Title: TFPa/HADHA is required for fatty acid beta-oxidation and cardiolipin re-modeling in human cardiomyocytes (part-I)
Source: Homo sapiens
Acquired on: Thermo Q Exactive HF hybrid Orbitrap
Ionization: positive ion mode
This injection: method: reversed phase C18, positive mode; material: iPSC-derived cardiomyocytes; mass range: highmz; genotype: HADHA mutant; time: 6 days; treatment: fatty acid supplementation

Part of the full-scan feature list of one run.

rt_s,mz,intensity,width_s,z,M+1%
701,1489.3543,3.9e4,2,1,85
704,1450.3311,2.2e5,4,1,114
705,1445.3757,8.8e4,4,1,101
705,1452.3442,1.4e5,5,-,-
706,1673.5214,4.5e4,4,-,-
706,1453.3502,6.5e4,5,1,46
706,1672.5179,3.8e4,4,-,-
706,1646.5026,3.7e4,4,1,121
706,1674.5274,3.5e4,4,-,-
707,1441.3467,9.8e4,4,1,41
707,1869.5098,5.6e4,3,1,138
707,1648.5143,3.8e4,4,1,72
712,1217.9473,4.5e4,3,1,94
712,1212.9921,4.5e4,3,1,94
715,1607.5104,3.6e4,2,1,56
715,1465.3528,8.7e4,3,-,-
715,1289.0291,1.8e5,2,1,50
715,1492.3809,1.3e5,2,1,109
715,1464.3481,7.7e4,3,-,-
715,1487.4258,5.1e4,2,1,104
715,1286.0826,3.6e4,2,-,-
716,1283.0711,2.5e5,2,1,95
716,1288.0254,2.1e5,2,-,-
716,1461.4079,4.3e4,2,1,95
716,1466.3625,1.3e5,2,1,89
717,1440.3469,6.3e4,2,1,83
717,1438.3317,3.3e4,3,1,109
719,1489.2238,1.2e5,2,1,108
719,1241.0241,1.0e5,2,-,-
719,1515.2395,7.7e4,2,1,110
719,1463.2087,6.9e4,2,1,96
719,1494.1720,4.4e4,2,1,114
719,1246.9792,4.3e4,2,-,-
719,1245.9752,4.7e4,2,-,-
719,1242.0273,9.0e4,2,1,49
722,1225.9328,3.4e4,17,1,69
723,1224.9299,3.7e4,17,-,-
723,1351.1332,3.0e5,2,1,103
723,1365.1483,1.1e5,2,1,108
723,1264.0285,5.3e4,2,1,118
723,1308.0663,4.2e4,2,1,124
724,1201.0855,3.7e4,2,1,56
724,1517.2540,6.1e4,2,1,105
724,1491.2387,4.0e4,2,1,107
728,1261.1757,1.1e5,2,1,103
729,1225.1062,4.5e4,4,1,83
729,1285.1187,5.5e4,2,-,-
729,1347.2863,3.7e4,2,1,110
729,1384.0586,3.5e4,2,1,109
729,1268.1395,3.5e5,2,1,104
729,1326.1016,1.4e5,2,1,93
729,1333.2688,4.6e4,2,1,106
729,1246.1616,1.0e5,2,1,97
729,1284.1151,5.7e4,2,-,-
729,1291.2077,5.5e4,2,1,61
729,1290.1966,3.7e4,2,-,-
730,1205.1422,1.1e5,2,1,79
730,1201.1038,3.9e4,2,1,100
730,1349.1298,3.6e4,3,1,59
730,1275.2134,3.6e4,2,1,93
731,1227.1199,4.7e4,5,-,-
731,1253.1356,3.8e4,5,-,-
732,1335.1900,4.4e4,1,-,-
732,1329.2370,3.3e5,2,1,105
732,1219.1543,1.1e5,3,1,93
732,1345.2298,1.1e5,2,-,-
732,1228.1251,3.7e4,4,-,-
732,1254.1404,3.6e4,3,-,-
732,1289.2322,3.5e4,4,1,87
733,1346.2322,1.2e5,2,1,59
733,1462.3948,3.5e4,2,2,106
733,1314.2235,2.7e5,2,1,105
733,1233.1681,2.0e5,2,1,79
733,1352.1754,1.4e5,2,1,89
733,1402.3299,1.3e5,2,1,62
733,1359.2714,1.2e5,2,1,78
733,1415.3410,1.0e5,2,1,104
733,1421.1779,9.2e4,2,1,103
733,1510.0765,8.6e4,2,1,107
733,1387.3126,7.6e4,2,1,91
733,1275.0904,6.2e4,10,1,105
733,1479.1407,6.1e4,2,1,117
733,1340.0150,5.7e4,11,1,100
733,1332.1014,5.7e4,2,3,163
733,1221.1605,5.6e4,3,1,36
733,1373.2901,5.0e4,2,1,124
733,1503.2642,4.5e4,16,1,117
733,1392.1821,4.3e4,11,1,56
733,1303.2436,4.3e4,2,1,110
733,1229.1367,4.3e4,2,-,-
733,1332.0101,3.8e4,2,1,41
733,1333.1030,3.7e4,2,3,137
733,1539.0902,3.7e4,2,1,67
733,1568.0361,3.4e4,2,1,99
733,1452.1201,1.2e5,2,1,91
733,1358.2616,7.2e4,2,-,-
733,1332.4023,7.1e4,2,-,-
733,1570.0380,5.6e4,2,1,86
733,1537.9163,4.9e4,2,2,117
733,1318.2640,4.3e4,2,-,-
